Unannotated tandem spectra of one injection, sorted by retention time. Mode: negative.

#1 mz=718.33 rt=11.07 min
312.29	100
313.29	22
314.30	3
598.27	3

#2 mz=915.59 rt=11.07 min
116.93	9
126.91	27
141.02	5
913.59	5
915.60	100

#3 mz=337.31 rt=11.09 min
294.05	2
337.31	100

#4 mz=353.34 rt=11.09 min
301.96	5
353.34	100

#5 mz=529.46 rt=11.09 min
194.89	5
529.46	100

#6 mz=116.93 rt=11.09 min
100.93	49
116.93	100

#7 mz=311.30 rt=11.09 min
264.27	7
311.30	100

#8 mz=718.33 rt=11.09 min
312.29	100
313.29	22
578.27	2

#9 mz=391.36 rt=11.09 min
391.36	100

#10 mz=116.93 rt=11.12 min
100.93	20
116.93	100

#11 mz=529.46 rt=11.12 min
126.91	5
529.46	100

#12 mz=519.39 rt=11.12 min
116.93	8
122.04	6
457.33	7
473.39	100
474.39	40

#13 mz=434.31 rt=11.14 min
139.02	11
312.29	12
337.31	100
338.32	22
339.33	10

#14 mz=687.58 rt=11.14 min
126.90	16
134.90	14
231.26	10
312.29	23
324.26	11
326.20	10
353.34	15
641.57	100
642.55	14
642.57	45
643.58	19

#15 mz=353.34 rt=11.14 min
116.93	3
353.32	2
353.34	100

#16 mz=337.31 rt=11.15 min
336.33	4
337.31	100

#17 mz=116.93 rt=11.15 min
100.93	47
109.30	4
116.93	100

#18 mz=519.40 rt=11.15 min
473.39	100
474.39	30
475.38	6

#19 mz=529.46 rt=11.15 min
529.46	100

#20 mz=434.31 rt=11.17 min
116.93	24
139.02	34
312.29	32
313.29	17
337.31	100
338.32	22
339.33	19
340.33	17
365.16	17

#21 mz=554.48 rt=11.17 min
252.23	56
509.48	96
534.35	100

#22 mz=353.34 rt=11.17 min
116.93	2
353.34	100

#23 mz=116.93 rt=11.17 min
100.93	45
116.93	100

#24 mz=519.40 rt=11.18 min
141.09	6
473.38	100
473.42	6
474.39	35
475.37	7
475.39	8

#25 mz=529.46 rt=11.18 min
200.13	3
529.46	100

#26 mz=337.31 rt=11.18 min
145.56	4
337.31	100

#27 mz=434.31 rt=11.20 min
103.04	27
139.02	40
264.26	29
313.29	35
337.31	100

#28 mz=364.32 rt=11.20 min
219.09	47
289.17	32
305.20	100
306.20	43
364.32	60

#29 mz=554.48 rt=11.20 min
227.20	73
508.48	100

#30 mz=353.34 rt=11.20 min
148.22	2
353.29	2
353.31	2
353.34	100

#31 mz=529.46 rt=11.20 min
527.44	7
529.46	100

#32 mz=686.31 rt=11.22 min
116.93	15
134.90	16
353.34	29
354.35	39
626.53	16
641.55	15
641.57	100
642.56	25
642.57	18

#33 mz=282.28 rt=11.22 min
281.25	100

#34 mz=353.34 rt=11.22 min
352.35	3
353.20	3
353.34	100

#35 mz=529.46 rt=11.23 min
529.46	100

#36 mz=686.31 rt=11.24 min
134.89	26
354.35	19
476.27	17
641.57	100
642.56	19
642.58	31

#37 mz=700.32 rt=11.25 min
116.93	4
126.90	4
236.25	3
241.22	3
312.29	32
313.29	6
456.27	4
476.28	8
496.28	6
514.64	3
516.29	3
641.57	100
641.61	6
642.33	3
642.57	25

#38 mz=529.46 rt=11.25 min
529.43	8
529.46	100

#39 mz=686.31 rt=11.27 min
134.90	40
264.98	16
312.29	41
353.34	26
641.57	100
642.58	34

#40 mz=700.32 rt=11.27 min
157.69	3
255.23	4
305.01	7
312.24	3
312.29	39
313.29	9
456.27	8
476.28	6
496.28	6
511.60	4
516.29	4
536.29	5
641.57	100
642.58	20
643.57	6

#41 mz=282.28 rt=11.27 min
282.28	100

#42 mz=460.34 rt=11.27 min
138.06	100
460.34	42

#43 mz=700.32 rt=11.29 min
126.90	4
216.99	4
312.29	62
313.28	4
313.29	21
436.26	6
456.27	3
476.28	15
496.28	8
497.28	3
516.29	6
517.30	8
641.58	100
641.60	4
642.55	5
642.58	32

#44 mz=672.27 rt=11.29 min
282.28	100
283.28	20
326.27	3
327.27	3

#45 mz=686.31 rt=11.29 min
126.91	16
134.90	38
312.28	53
312.29	52
354.35	17
496.28	19
641.58	100
642.57	45

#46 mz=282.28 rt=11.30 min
281.24	100

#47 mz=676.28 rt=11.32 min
126.91	100
284.29	33
614.33	23

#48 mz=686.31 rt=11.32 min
192.02	23
312.29	51
313.30	25
476.28	18
496.28	20
641.57	100
642.58	40

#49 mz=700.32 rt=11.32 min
255.23	13
281.30	4
305.00	6
312.29	88
313.29	17
436.26	6
437.25	4
457.27	5
476.28	22
477.28	6
496.29	17
516.26	4
516.29	13
641.57	100
642.58	29

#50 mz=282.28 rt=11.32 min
281.25	96
282.28	100

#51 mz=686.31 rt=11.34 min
312.29	58
496.28	25
641.57	100
642.58	56

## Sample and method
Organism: Asparagopsis taxiformis
Acquired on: Bruker timsTOF
Run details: sampling year: 2023; material: gametophyte thalli; time: Summer; temp: 28; month: 6
Study: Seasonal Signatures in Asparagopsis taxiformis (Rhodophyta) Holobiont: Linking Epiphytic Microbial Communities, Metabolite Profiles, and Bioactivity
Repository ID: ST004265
